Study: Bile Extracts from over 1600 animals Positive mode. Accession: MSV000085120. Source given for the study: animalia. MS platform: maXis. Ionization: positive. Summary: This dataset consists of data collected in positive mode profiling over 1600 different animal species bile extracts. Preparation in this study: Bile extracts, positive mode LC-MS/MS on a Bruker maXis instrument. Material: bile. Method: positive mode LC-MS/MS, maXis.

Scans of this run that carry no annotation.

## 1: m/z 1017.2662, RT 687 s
<pre>
* mz=1017.2643 int=100
* mz=226.9475 int=43
* mz=299.0652 int=20
* mz=270.9727 int=14
* mz=356.0718 int=12
* mz=158.9649 int=11
* mz=355.0660 int=11
* mz=200.9571 int=9
* mz=359.0240 int=9
* mz=237.0817 int=9
* mz=372.1092 int=8
* mz=812.6073 int=8
* mz=240.0883 int=7
* mz=503.1171 int=7
* mz=362.9208 int=7
* mz=373.1014 int=7
* mz=294.9476 int=7
* mz=472.8975 int=7
* mz=430.0765 int=6
* mz=239.0745 int=6
* mz=447.0999 int=6
* mz=336.9190 int=5
* mz=474.9368 int=5
* mz=301.0525 int=5
* mz=406.9466 int=5
* mz=242.0978 int=5
* mz=341.0172 int=5
* mz=371.0913 int=5
* mz=191.0317 int=5
* mz=344.9794 int=4
* mz=542.9243 int=4
* mz=284.8874 int=4
* mz=300.0515 int=4
* mz=429.0805 int=4
* mz=348.9444 int=4
* mz=434.9034 int=4
</pre>

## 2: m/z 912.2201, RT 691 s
<pre>
* mz=912.2171 int=100
* mz=226.9531 int=52
* mz=431.0868 int=15
* mz=158.9635 int=14
* mz=429.0821 int=14
* mz=361.0169 int=13
* mz=299.0643 int=12
* mz=239.0923 int=12
* mz=356.0701 int=11
* mz=167.0566 int=11
* mz=355.0674 int=11
* mz=357.0591 int=10
* mz=360.0213 int=10
* mz=240.0932 int=9
* mz=294.9357 int=9
* mz=430.9025 int=9
* mz=225.0418 int=8
* mz=301.0501 int=8
* mz=359.0333 int=7
* mz=176.0567 int=6
* mz=362.8965 int=6
* mz=430.0569 int=6
* mz=266.0828 int=6
* mz=300.9914 int=6
* mz=284.9809 int=5
* mz=285.0140 int=5
* mz=302.0653 int=5
* mz=358.0453 int=5
* mz=909.7273 int=5
* mz=304.0149 int=5
* mz=296.9849 int=5
* mz=430.0970 int=5
* mz=300.0550 int=5
* mz=406.9546 int=5
* mz=359.9538 int=5
* mz=298.0161 int=5
</pre>

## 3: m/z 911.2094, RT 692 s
<pre>
* mz=911.2109 int=100
* mz=226.9502 int=42
* mz=239.0921 int=29
* mz=355.0689 int=20
* mz=356.0653 int=18
* mz=359.0282 int=16
* mz=299.0555 int=16
* mz=241.0869 int=11
* mz=431.0856 int=11
* mz=300.0559 int=10
* mz=240.0986 int=10
* mz=430.0891 int=10
* mz=429.0909 int=9
* mz=167.0573 int=9
* mz=362.9232 int=9
* mz=225.0392 int=9
* mz=294.9363 int=8
* mz=359.0015 int=8
* mz=361.0288 int=7
* mz=430.9187 int=7
* mz=360.0291 int=7
* mz=357.0685 int=7
* mz=158.9572 int=5
* mz=358.0721 int=5
* mz=430.8888 int=5
* mz=221.0851 int=5
* mz=227.0288 int=5
* mz=162.0499 int=5
* mz=226.0489 int=4
* mz=301.0421 int=4
* mz=295.1007 int=4
* mz=216.9238 int=4
* mz=432.0924 int=4
* mz=357.0143 int=4
* mz=147.0663 int=3
* mz=168.0549 int=3
</pre>

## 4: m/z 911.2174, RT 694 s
<pre>
* mz=911.2115 int=100
* mz=226.9503 int=40
* mz=239.0955 int=23
* mz=167.0565 int=21
* mz=355.0727 int=20
* mz=359.0205 int=16
* mz=430.9051 int=14
* mz=356.0701 int=13
* mz=357.0562 int=13
* mz=299.0587 int=13
* mz=431.0867 int=13
* mz=429.0923 int=12
* mz=360.0284 int=11
* mz=301.0576 int=11
* mz=362.9182 int=11
* mz=430.0824 int=10
* mz=361.0287 int=8
* mz=226.0400 int=8
* mz=240.0895 int=7
* mz=158.9622 int=7
* mz=225.0417 int=6
* mz=358.0713 int=5
* mz=169.0488 int=5
* mz=168.0572 int=5
* mz=300.0524 int=5
* mz=285.0109 int=5
* mz=374.0798 int=4
* mz=241.0926 int=4
* mz=429.0544 int=4
* mz=294.9355 int=4
* mz=358.0521 int=4
* mz=221.0716 int=4
* mz=430.0268 int=4
* mz=227.0379 int=4
* mz=432.0797 int=3
* mz=149.0422 int=3
</pre>

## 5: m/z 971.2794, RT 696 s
<pre>
* mz=226.9490 int=100
* mz=430.9049 int=33
* mz=362.9250 int=26
* mz=294.9358 int=24
* mz=158.9631 int=20
* mz=837.6075 int=15
* mz=498.8938 int=13
* mz=566.8847 int=9
* mz=146.9798 int=6
* mz=270.9743 int=5
* mz=431.9218 int=5
* mz=431.8976 int=4
* mz=900.7509 int=4
* mz=474.9286 int=4
* mz=311.9320 int=4
* mz=837.4789 int=4
* mz=431.8605 int=4
* mz=969.2585 int=4
* mz=525.1718 int=4
* mz=309.1724 int=4
* mz=423.9380 int=4
* mz=366.0013 int=4
</pre>

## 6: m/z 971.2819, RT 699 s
<pre>
* mz=226.9486 int=100
* mz=362.9268 int=43
* mz=294.9371 int=20
* mz=430.9152 int=20
* mz=430.8788 int=17
* mz=837.6275 int=8
* mz=227.9562 int=7
* mz=158.9601 int=7
* mz=702.8802 int=5
* mz=243.9367 int=5
* mz=431.9154 int=5
* mz=837.5623 int=5
* mz=270.9818 int=5
* mz=566.8892 int=4
* mz=634.8528 int=4
* mz=159.9730 int=4
* mz=838.6406 int=4
* mz=135.0003 int=4
* mz=498.9196 int=4
* mz=899.7680 int=4
* mz=597.0878 int=4
* mz=299.1079 int=3
* mz=355.0378 int=3
* mz=174.9659 int=3
* mz=352.8859 int=3
* mz=363.9343 int=3
</pre>

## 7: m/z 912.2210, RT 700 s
<pre>
* mz=912.2198 int=100
* mz=226.9510 int=46
* mz=167.0535 int=22
* mz=239.0961 int=21
* mz=158.9619 int=17
* mz=359.0362 int=15
* mz=355.0723 int=13
* mz=241.0942 int=12
* mz=362.9229 int=12
* mz=431.0889 int=12
* mz=240.0977 int=11
* mz=225.0398 int=10
* mz=299.0486 int=10
* mz=301.0634 int=10
* mz=429.0832 int=10
* mz=356.0698 int=9
* mz=357.0757 int=9
* mz=360.9984 int=9
* mz=357.0514 int=8
* mz=360.0114 int=8
* mz=432.0763 int=7
* mz=430.9092 int=7
* mz=430.0876 int=6
* mz=294.9357 int=6
* mz=228.0502 int=6
* mz=302.0591 int=6
* mz=149.0293 int=5
* mz=270.9794 int=5
* mz=415.0380 int=5
* mz=362.0058 int=5
* mz=358.0555 int=5
* mz=168.0491 int=5
* mz=223.0691 int=5
* mz=361.0355 int=5
* mz=302.9885 int=5
* mz=300.0051 int=4
</pre>

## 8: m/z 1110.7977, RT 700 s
<pre>
* mz=226.9503 int=100
* mz=430.9118 int=71
* mz=362.9284 int=67
* mz=498.9009 int=42
* mz=566.8943 int=22
* mz=294.9383 int=19
* mz=702.8423 int=18
* mz=362.8505 int=12
* mz=431.9099 int=11
* mz=566.8212 int=11
* mz=1107.3082 int=11
* mz=634.8430 int=10
* mz=702.8858 int=10
* mz=430.0209 int=9
* mz=158.9646 int=9
* mz=770.8652 int=8
* mz=770.8091 int=7
* mz=298.0175 int=7
* mz=566.9883 int=7
* mz=270.9700 int=7
* mz=1108.3345 int=6
* mz=237.0778 int=6
* mz=167.0529 int=6
* mz=906.2697 int=6
* mz=1108.2797 int=6
* mz=243.9400 int=6
* mz=702.7761 int=6
* mz=196.0710 int=6
* mz=461.7785 int=5
</pre>

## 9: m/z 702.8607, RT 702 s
<pre>
* mz=226.9499 int=100
* mz=158.9637 int=37
* mz=362.9292 int=13
* mz=294.9373 int=7
* mz=227.9512 int=5
* mz=430.9024 int=3
</pre>

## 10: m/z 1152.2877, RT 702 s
<pre>
* mz=1152.2905 int=100
* mz=226.9506 int=17
* mz=371.0981 int=10
* mz=355.0754 int=9
* mz=430.9200 int=9
* mz=270.9831 int=8
* mz=355.0432 int=7
* mz=226.9185 int=6
* mz=429.0883 int=6
* mz=430.0907 int=6
* mz=300.0627 int=5
* mz=474.9182 int=5
* mz=357.0726 int=5
* mz=356.0700 int=5
* mz=362.9198 int=5
* mz=432.0864 int=5
* mz=299.0595 int=5
* mz=431.0815 int=5
* mz=770.7978 int=5
* mz=406.9552 int=4
* mz=361.0172 int=4
* mz=361.0484 int=4
* mz=221.0933 int=4
* mz=294.9111 int=4
* mz=373.0942 int=4
* mz=446.1198 int=4
* mz=448.1314 int=4
* mz=446.0712 int=4
* mz=360.0255 int=4
* mz=357.0313 int=3
* mz=358.0773 int=3
* mz=496.5768 int=3
* mz=608.9041 int=3
* mz=676.8799 int=3
* mz=168.0629 int=3
* mz=223.0647 int=3
</pre>

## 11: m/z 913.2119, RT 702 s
<pre>
* mz=911.2117 int=100
* mz=913.2197 int=71
* mz=226.9491 int=54
* mz=158.9669 int=25
* mz=430.9060 int=14
* mz=362.9380 int=11
* mz=911.0772 int=9
* mz=502.9666 int=7
* mz=356.0610 int=7
* mz=167.0594 int=7
* mz=239.0985 int=7
* mz=298.0294 int=7
* mz=911.0039 int=6
* mz=226.0337 int=6
* mz=355.0557 int=6
* mz=437.1623 int=6
* mz=464.9242 int=6
* mz=299.0306 int=6
* mz=301.0536 int=6
* mz=312.0529 int=6
* mz=294.9346 int=6
* mz=301.0084 int=6
* mz=241.0924 int=6
* mz=307.1537 int=6
* mz=311.9182 int=5
* mz=354.9597 int=5
* mz=364.9145 int=5
* mz=306.0262 int=5
</pre>

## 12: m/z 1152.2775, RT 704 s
<pre>
* mz=1152.2882 int=100
* mz=371.0941 int=10
* mz=226.9548 int=10
* mz=357.0735 int=9
* mz=355.0760 int=9
* mz=299.0688 int=6
* mz=372.0975 int=5
* mz=270.9809 int=5
* mz=406.9587 int=5
* mz=474.9290 int=5
* mz=429.0781 int=5
* mz=430.0820 int=4
* mz=362.9201 int=4
* mz=360.0244 int=4
* mz=430.9057 int=4
* mz=239.0885 int=4
* mz=429.0285 int=4
* mz=447.1142 int=4
* mz=373.0808 int=4
* mz=431.0684 int=4
* mz=355.0503 int=4
* mz=356.0719 int=4
* mz=566.8650 int=3
* mz=361.0215 int=3
* mz=360.0506 int=3
* mz=301.0513 int=3
* mz=676.8691 int=3
* mz=375.0823 int=3
* mz=356.9942 int=3
* mz=134.9991 int=3
* mz=472.9097 int=3
* mz=223.0610 int=3
* mz=610.8974 int=3
* mz=726.6827 int=2
* mz=421.9473 int=2
* mz=359.0461 int=2
</pre>

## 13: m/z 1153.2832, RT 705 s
<pre>
* mz=1153.2883 int=100
* mz=1151.2766 int=92
* mz=226.9522 int=23
* mz=362.9258 int=12
* mz=356.0696 int=6
* mz=430.9095 int=6
* mz=270.9624 int=6
* mz=270.9909 int=6
* mz=301.0611 int=5
* mz=431.0661 int=5
* mz=357.0598 int=5
* mz=169.0562 int=5
* mz=1151.0831 int=4
* mz=372.1070 int=4
* mz=445.1372 int=4
* mz=373.0597 int=4
* mz=474.9263 int=4
* mz=566.8690 int=4
* mz=375.0724 int=4
* mz=702.8634 int=4
* mz=299.0596 int=4
* mz=225.0471 int=4
* mz=355.0646 int=4
* mz=158.9755 int=3
* mz=802.5357 int=3
* mz=406.9603 int=3
* mz=374.0748 int=3
* mz=484.9303 int=3
* mz=542.9434 int=3
* mz=746.8682 int=3
* mz=227.9612 int=3
* mz=347.0041 int=3
* mz=362.0095 int=3
* mz=403.0562 int=3
* mz=310.8631 int=3
* mz=372.0767 int=3
</pre>

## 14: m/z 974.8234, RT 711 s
<pre>
* mz=226.9501 int=100
* mz=362.9247 int=51
* mz=430.9109 int=41
* mz=498.8979 int=19
* mz=294.9319 int=19
* mz=566.8868 int=13
* mz=158.9617 int=13
* mz=362.8707 int=10
* mz=176.0676 int=7
* mz=270.9768 int=6
* mz=226.8813 int=6
* mz=431.9092 int=6
* mz=227.9581 int=5
* mz=702.8717 int=5
* mz=294.8775 int=5
* mz=363.9358 int=4
* mz=430.8623 int=4
* mz=634.8978 int=4
* mz=347.0261 int=4
* mz=135.0083 int=3
* mz=353.2484 int=3
* mz=364.9231 int=3
* mz=430.8257 int=3
* mz=244.9949 int=3
</pre>

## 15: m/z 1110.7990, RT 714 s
<pre>
* mz=226.9506 int=100
* mz=430.9112 int=71
* mz=362.9250 int=41
* mz=498.8985 int=34
* mz=294.9411 int=29
* mz=566.8868 int=26
* mz=634.8685 int=21
* mz=431.9124 int=11
* mz=702.8431 int=8
* mz=634.8296 int=7
* mz=312.0326 int=7
* mz=770.8474 int=7
* mz=373.2112 int=6
* mz=499.8643 int=6
* mz=158.9620 int=6
* mz=176.0717 int=5
* mz=499.9223 int=5
* mz=1108.3079 int=5
* mz=567.8411 int=5
* mz=363.9319 int=5
* mz=566.7645 int=5
* mz=703.8718 int=5
* mz=1044.7943 int=5
* mz=567.8891 int=5
</pre>

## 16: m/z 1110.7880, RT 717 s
<pre>
* mz=226.9483 int=100
* mz=430.9100 int=69
* mz=362.9251 int=38
* mz=498.8921 int=24
* mz=566.8838 int=23
* mz=294.9289 int=19
* mz=702.8533 int=16
* mz=362.8672 int=14
* mz=634.8826 int=13
* mz=158.9638 int=13
* mz=312.0403 int=9
* mz=838.8278 int=9
* mz=770.8600 int=9
* mz=431.9206 int=9
* mz=547.0338 int=7
* mz=634.8454 int=6
* mz=213.0017 int=6
* mz=227.9292 int=5
* mz=498.8108 int=5
* mz=152.9783 int=5
* mz=843.6543 int=5
* mz=294.8705 int=5
* mz=567.9002 int=5
* mz=974.8179 int=5
* mz=583.8843 int=5
* mz=516.9122 int=5
* mz=426.9067 int=5
* mz=243.9422 int=5
* mz=494.9831 int=5
* mz=702.7762 int=5
* mz=645.2983 int=4
* mz=635.8851 int=4
* mz=584.9385 int=4
* mz=358.9483 int=4
* mz=566.7715 int=4
</pre>

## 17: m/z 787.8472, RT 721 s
<pre>
* mz=226.9481 int=100
* mz=243.9392 int=23
* mz=184.0776 int=14
* mz=176.0608 int=13
* mz=158.9648 int=12
* mz=362.9277 int=12
* mz=313.0117 int=12
* mz=312.0432 int=10
* mz=226.9086 int=10
* mz=270.9656 int=10
* mz=200.9533 int=7
* mz=379.9063 int=7
* mz=294.9245 int=7
* mz=134.9990 int=7
* mz=184.0282 int=6
* mz=430.9243 int=6
* mz=311.0210 int=5
* mz=246.1396 int=5
* mz=533.3657 int=5
* mz=175.0306 int=5
* mz=310.9130 int=5
* mz=785.6392 int=5
* mz=587.5062 int=4
* mz=331.8943 int=4
* mz=430.8723 int=4
* mz=314.9734 int=4
* mz=372.9376 int=4
</pre>

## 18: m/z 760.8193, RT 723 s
<pre>
* mz=226.9512 int=100
* mz=216.9212 int=41
* mz=184.0719 int=33
* mz=158.9600 int=18
* mz=352.8805 int=14
* mz=294.9402 int=11
* mz=284.9009 int=9
* mz=243.9400 int=8
* mz=404.9160 int=8
* mz=200.9576 int=8
* mz=135.0029 int=7
* mz=420.8701 int=7
* mz=218.9195 int=7
* mz=200.9207 int=6
* mz=362.9142 int=6
* mz=162.0481 int=6
* mz=355.0392 int=6
* mz=757.6280 int=6
* mz=183.1099 int=5
* mz=281.0082 int=5
* mz=352.8456 int=5
* mz=689.5927 int=5
* mz=158.9220 int=5
* mz=270.9825 int=5
* mz=286.9020 int=5
* mz=443.8488 int=5
* mz=354.8965 int=4
* mz=420.9279 int=4
* mz=189.0433 int=4
* mz=227.9644 int=4
* mz=268.9533 int=4
* mz=311.0203 int=4
* mz=486.9880 int=4
* mz=226.8537 int=4
* mz=239.2398 int=4
</pre>

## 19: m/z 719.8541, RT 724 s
<pre>
* mz=226.9531 int=100
* mz=158.9615 int=24
* mz=176.0679 int=23
* mz=175.9567 int=13
* mz=312.0331 int=13
* mz=243.9371 int=12
* mz=227.9526 int=10
* mz=158.9370 int=10
* mz=135.0044 int=8
* mz=244.9782 int=8
* mz=270.9817 int=7
* mz=294.9285 int=7
* mz=309.9796 int=7
* mz=244.9530 int=6
* mz=107.9700 int=6
* mz=242.9267 int=6
* mz=448.8834 int=6
* mz=224.0038 int=6
* mz=341.3146 int=5
* mz=177.0118 int=5
* mz=622.1114 int=5
</pre>

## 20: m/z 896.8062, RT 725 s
<pre>
* mz=226.9527 int=100
* mz=216.9219 int=43
* mz=352.8955 int=29
* mz=362.9278 int=26
* mz=218.9235 int=21
* mz=158.9642 int=20
* mz=200.9492 int=17
* mz=294.9418 int=11
* mz=488.8791 int=11
* mz=270.9795 int=11
* mz=362.8769 int=10
* mz=430.9270 int=10
* mz=420.8941 int=10
* mz=284.8991 int=9
* mz=354.8912 int=8
* mz=284.9597 int=7
* mz=135.0026 int=7
* mz=430.8930 int=6
* mz=420.8665 int=6
* mz=422.8711 int=6
* mz=490.8640 int=6
* mz=243.9576 int=5
* mz=216.8723 int=5
* mz=420.8035 int=5
* mz=311.9332 int=5
* mz=301.1316 int=4
* mz=894.7180 int=4
* mz=353.0556 int=4
* mz=498.8919 int=4
* mz=556.8406 int=4
* mz=558.8281 int=4
* mz=447.8092 int=4
* mz=363.9426 int=4
* mz=554.9787 int=4
</pre>

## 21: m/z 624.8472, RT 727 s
<pre>
* mz=622.0325 int=100
* mz=226.9509 int=52
* mz=216.9232 int=34
* mz=158.9634 int=28
* mz=623.0381 int=16
* mz=200.9524 int=15
* mz=623.0059 int=15
* mz=540.0111 int=14
* mz=218.9214 int=13
* mz=539.9710 int=8
* mz=477.9886 int=6
* mz=227.9604 int=6
* mz=621.8706 int=5
* mz=557.9990 int=5
* mz=216.8785 int=5
* mz=284.8785 int=5
* mz=290.9353 int=4
* mz=393.9700 int=4
* mz=455.9925 int=4
* mz=621.9196 int=4
* mz=135.0033 int=4
* mz=269.9430 int=4
* mz=623.3115 int=4
* mz=360.9704 int=3
* mz=148.9356 int=3
* mz=217.0790 int=3
* mz=475.9986 int=3
* mz=555.2121 int=3
* mz=287.9068 int=3
* mz=622.4811 int=3
</pre>

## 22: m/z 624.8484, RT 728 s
<pre>
* mz=622.0267 int=100
* mz=226.9507 int=35
* mz=216.9186 int=33
* mz=158.9616 int=26
* mz=623.0363 int=24
* mz=539.9949 int=17
* mz=200.9528 int=10
* mz=413.9800 int=9
* mz=218.9217 int=7
* mz=477.9899 int=6
* mz=558.0265 int=6
* mz=475.9870 int=5
* mz=218.8958 int=5
* mz=621.8929 int=5
* mz=413.9426 int=4
* mz=227.9534 int=4
* mz=294.9423 int=4
* mz=352.9015 int=4
* mz=393.9675 int=4
* mz=455.9619 int=4
* mz=217.9324 int=4
* mz=206.9620 int=4
* mz=297.2661 int=4
* mz=540.9606 int=4
* mz=415.9817 int=4
* mz=135.0015 int=4
* mz=333.9231 int=3
* mz=621.8506 int=3
* mz=278.9523 int=3
* mz=162.0431 int=3
* mz=200.0095 int=3
* mz=539.8831 int=3
* mz=623.2980 int=3
* mz=311.9374 int=3
* mz=416.9379 int=3
* mz=498.9778 int=3
</pre>

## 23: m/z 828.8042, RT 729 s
<pre>
* mz=226.9509 int=100
* mz=216.9236 int=45
* mz=158.9605 int=28
* mz=146.9852 int=25
* mz=184.0685 int=24
* mz=200.9496 int=22
* mz=352.8877 int=20
* mz=294.9386 int=18
* mz=218.9168 int=16
* mz=649.5202 int=15
* mz=420.8848 int=11
* mz=422.8627 int=9
* mz=362.9103 int=8
* mz=420.8377 int=8
* mz=354.8831 int=8
* mz=217.9232 int=7
* mz=774.5144 int=7
* mz=354.9088 int=6
* mz=336.9332 int=6
* mz=488.8371 int=6
* mz=135.0037 int=6
* mz=773.5045 int=6
* mz=404.9152 int=5
* mz=233.0765 int=5
* mz=645.4521 int=5
* mz=430.9218 int=5
* mz=285.9068 int=4
* mz=402.2195 int=4
* mz=258.9037 int=4
* mz=649.4444 int=4
* mz=268.9727 int=4
</pre>

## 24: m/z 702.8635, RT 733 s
<pre>
* mz=226.9502 int=100
* mz=158.9637 int=26
* mz=362.9259 int=11
* mz=294.9368 int=5
* mz=430.9160 int=5
* mz=227.9548 int=4
* mz=184.0702 int=4
</pre>

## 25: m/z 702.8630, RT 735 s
<pre>
* mz=226.9502 int=100
* mz=158.9639 int=24
* mz=362.9252 int=11
* mz=430.9118 int=5
* mz=184.0703 int=5
* mz=227.9526 int=4
* mz=294.9349 int=4
</pre>

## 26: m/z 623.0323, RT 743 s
<pre>
* mz=540.0026 int=100
* mz=623.0345 int=83
* mz=477.9870 int=36
* mz=558.0167 int=36
* mz=475.9918 int=27
* mz=393.9682 int=26
* mz=455.9886 int=20
* mz=331.9502 int=16
* mz=413.9724 int=15
* mz=415.9712 int=12
* mz=457.9772 int=8
* mz=541.0126 int=8
* mz=351.9539 int=7
* mz=373.9713 int=7
* mz=478.9851 int=7
* mz=456.9909 int=7
* mz=289.9371 int=7
* mz=285.9507 int=6
* mz=353.9478 int=5
* mz=287.9532 int=5
* mz=329.9527 int=5
* mz=204.9749 int=5
* mz=391.9748 int=5
* mz=269.9398 int=4
* mz=602.0130 int=4
* mz=455.9298 int=4
* mz=332.9547 int=4
* mz=309.9429 int=4
* mz=349.9705 int=4
* mz=395.9491 int=4
* mz=371.9670 int=4
* mz=291.9431 int=4
* mz=539.8909 int=3
* mz=292.9235 int=3
* mz=411.9848 int=3
* mz=274.9286 int=3
</pre>

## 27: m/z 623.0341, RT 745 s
<pre>
* mz=623.0319 int=100
* mz=540.0084 int=100
* mz=477.9874 int=48
* mz=558.0141 int=35
* mz=393.9705 int=33
* mz=475.9931 int=23
* mz=455.9861 int=22
* mz=413.9790 int=21
* mz=541.0084 int=15
* mz=331.9551 int=11
* mz=415.9685 int=10
* mz=351.9514 int=9
* mz=559.0174 int=8
* mz=457.9893 int=8
* mz=289.9418 int=7
* mz=478.9899 int=7
* mz=353.9536 int=6
* mz=269.9370 int=5
* mz=125.9902 int=5
* mz=395.9663 int=5
* mz=352.9463 int=5
* mz=287.9455 int=5
* mz=290.9130 int=5
* mz=311.9423 int=5
* mz=373.9629 int=5
* mz=416.9500 int=5
* mz=391.9715 int=5
* mz=333.9516 int=5
* mz=411.9759 int=5
* mz=245.9403 int=5
* mz=558.9850 int=5
* mz=329.9605 int=4
* mz=349.9693 int=4
* mz=291.9380 int=4
* mz=267.9338 int=4
* mz=292.9254 int=4
</pre>

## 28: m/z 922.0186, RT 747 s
<pre>
* mz=922.0148 int=100
* mz=301.1356 int=14
* mz=226.9511 int=11
* mz=302.1259 int=6
* mz=344.9676 int=6
* mz=352.8611 int=6
* mz=677.9395 int=6
* mz=789.9539 int=5
* mz=96.0169 int=5
* mz=288.9152 int=5
</pre>

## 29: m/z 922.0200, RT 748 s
<pre>
* mz=922.0159 int=100
* mz=301.1375 int=12
* mz=789.9620 int=6
* mz=677.9655 int=5
* mz=622.0172 int=4
* mz=711.9349 int=4
* mz=482.8302 int=4
* mz=308.0281 int=3
* mz=210.8889 int=3
</pre>

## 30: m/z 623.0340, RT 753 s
<pre>
* mz=540.0055 int=100
* mz=623.0300 int=92
* mz=477.9866 int=35
* mz=558.0170 int=35
* mz=475.9935 int=27
* mz=393.9720 int=22
* mz=455.9863 int=21
* mz=541.0066 int=16
* mz=415.9752 int=13
* mz=413.9803 int=11
* mz=351.9571 int=10
* mz=289.9426 int=9
* mz=331.9511 int=8
* mz=478.9899 int=6
* mz=416.9626 int=5
* mz=457.9823 int=5
* mz=290.9309 int=5
* mz=353.9480 int=5
* mz=559.0133 int=5
* mz=287.9480 int=5
* mz=333.9476 int=5
* mz=329.9574 int=5
* mz=395.9685 int=4
* mz=269.9370 int=4
* mz=245.9327 int=4
* mz=204.9733 int=4
* mz=248.9787 int=4
* mz=291.9440 int=3
* mz=274.9314 int=3
</pre>

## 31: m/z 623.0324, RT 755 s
<pre>
* mz=540.0060 int=100
* mz=623.0318 int=89
* mz=477.9858 int=36
* mz=558.0203 int=34
* mz=475.9930 int=20
* mz=455.9905 int=19
* mz=393.9723 int=17
* mz=413.9781 int=16
* mz=331.9526 int=14
* mz=415.9733 int=14
* mz=541.0093 int=11
* mz=351.9566 int=7
* mz=289.9447 int=7
* mz=290.9279 int=6
* mz=395.9647 int=5
* mz=457.9824 int=5
* mz=478.9854 int=5
* mz=559.0257 int=4
* mz=204.9773 int=4
* mz=291.9369 int=4
* mz=287.9502 int=4
* mz=411.9848 int=4
* mz=353.9566 int=4
* mz=333.9480 int=3
* mz=391.9762 int=3
* mz=311.9480 int=3
* mz=373.9594 int=3
* mz=269.9372 int=3
</pre>

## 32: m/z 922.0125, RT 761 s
<pre>
* mz=922.0180 int=100
* mz=301.1357 int=15
* mz=622.0322 int=2
* mz=678.9905 int=2
* mz=791.0219 int=2
* mz=755.5339 int=2
* mz=335.8870 int=2
* mz=684.6186 int=2
* mz=621.9501 int=2
* mz=108.0260 int=2
* mz=329.9066 int=2
* mz=789.9849 int=2
* mz=795.6532 int=2
* mz=711.8914 int=1
</pre>

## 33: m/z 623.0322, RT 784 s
<pre>
* mz=540.0063 int=100
* mz=623.0303 int=90
* mz=477.9888 int=41
* mz=558.0157 int=36
* mz=475.9959 int=25
* mz=393.9695 int=23
* mz=455.9855 int=22
* mz=413.9778 int=16
* mz=415.9730 int=14
* mz=331.9545 int=13
* mz=541.0067 int=12
* mz=289.9409 int=9
* mz=351.9575 int=9
* mz=457.9837 int=7
* mz=395.9667 int=6
* mz=559.0208 int=6
* mz=353.9555 int=5
* mz=478.9784 int=5
* mz=287.9475 int=5
* mz=290.9303 int=4
* mz=291.9396 int=4
* mz=373.9621 int=4
* mz=269.9402 int=4
* mz=125.9903 int=4
* mz=333.9484 int=4
* mz=311.9456 int=4
* mz=354.9397 int=4
* mz=204.9713 int=4
* mz=352.9462 int=4
* mz=329.9555 int=4
* mz=309.9500 int=4
* mz=274.9338 int=3
* mz=411.9766 int=3
* mz=414.9662 int=3
</pre>

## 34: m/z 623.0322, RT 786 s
<pre>
* mz=540.0052 int=100
* mz=623.0317 int=92
* mz=477.9887 int=43
* mz=558.0182 int=34
* mz=393.9689 int=27
* mz=455.9866 int=23
* mz=475.9915 int=22
* mz=413.9753 int=17
* mz=415.9721 int=16
* mz=541.0042 int=13
* mz=331.9553 int=13
* mz=351.9601 int=10
* mz=457.9815 int=8
* mz=289.9432 int=7
* mz=353.9579 int=6
* mz=478.9885 int=6
* mz=269.9361 int=5
* mz=333.9509 int=5
* mz=395.9674 int=5
* mz=373.9674 int=5
* mz=329.9573 int=5
* mz=125.9894 int=5
* mz=559.0186 int=5
* mz=349.9661 int=5
* mz=309.9542 int=4
* mz=287.9446 int=4
* mz=411.9803 int=4
* mz=311.9450 int=4
* mz=290.9278 int=4
* mz=291.9377 int=4
* mz=391.9740 int=4
* mz=274.9359 int=4
* mz=204.9727 int=4
* mz=494.0051 int=4
* mz=416.9588 int=4
* mz=371.9722 int=3
</pre>

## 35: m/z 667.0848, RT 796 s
<pre>
* mz=622.0295 int=100
* mz=623.0295 int=13
* mz=540.0087 int=12
* mz=558.0201 int=8
* mz=477.9649 int=7
* mz=539.9750 int=7
* mz=602.0286 int=6
* mz=478.0044 int=5
* mz=621.8663 int=5
* mz=456.0029 int=4
* mz=457.9939 int=3
* mz=622.9357 int=3
* mz=349.9754 int=3
* mz=417.1229 int=3
</pre>

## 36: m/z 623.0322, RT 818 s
<pre>
* mz=540.0047 int=100
* mz=623.0319 int=86
* mz=477.9876 int=41
* mz=558.0168 int=32
* mz=475.9927 int=26
* mz=393.9689 int=23
* mz=455.9888 int=19
* mz=413.9774 int=18
* mz=415.9708 int=15
* mz=331.9525 int=13
* mz=541.0076 int=11
* mz=351.9593 int=9
* mz=289.9427 int=8
* mz=457.9839 int=7
* mz=478.9881 int=6
* mz=353.9568 int=5
* mz=333.9505 int=5
* mz=269.9385 int=5
* mz=125.9902 int=5
* mz=290.9282 int=5
* mz=291.9388 int=5
* mz=287.9507 int=5
* mz=373.9650 int=5
* mz=274.9314 int=4
* mz=559.0204 int=4
* mz=395.9632 int=4
* mz=349.9655 int=4
* mz=311.9471 int=4
* mz=391.9786 int=4
* mz=292.9252 int=4
* mz=248.9817 int=3
* mz=329.9496 int=3
* mz=352.9436 int=3
* mz=247.9326 int=3
* mz=416.9644 int=3
* mz=245.9378 int=3
</pre>
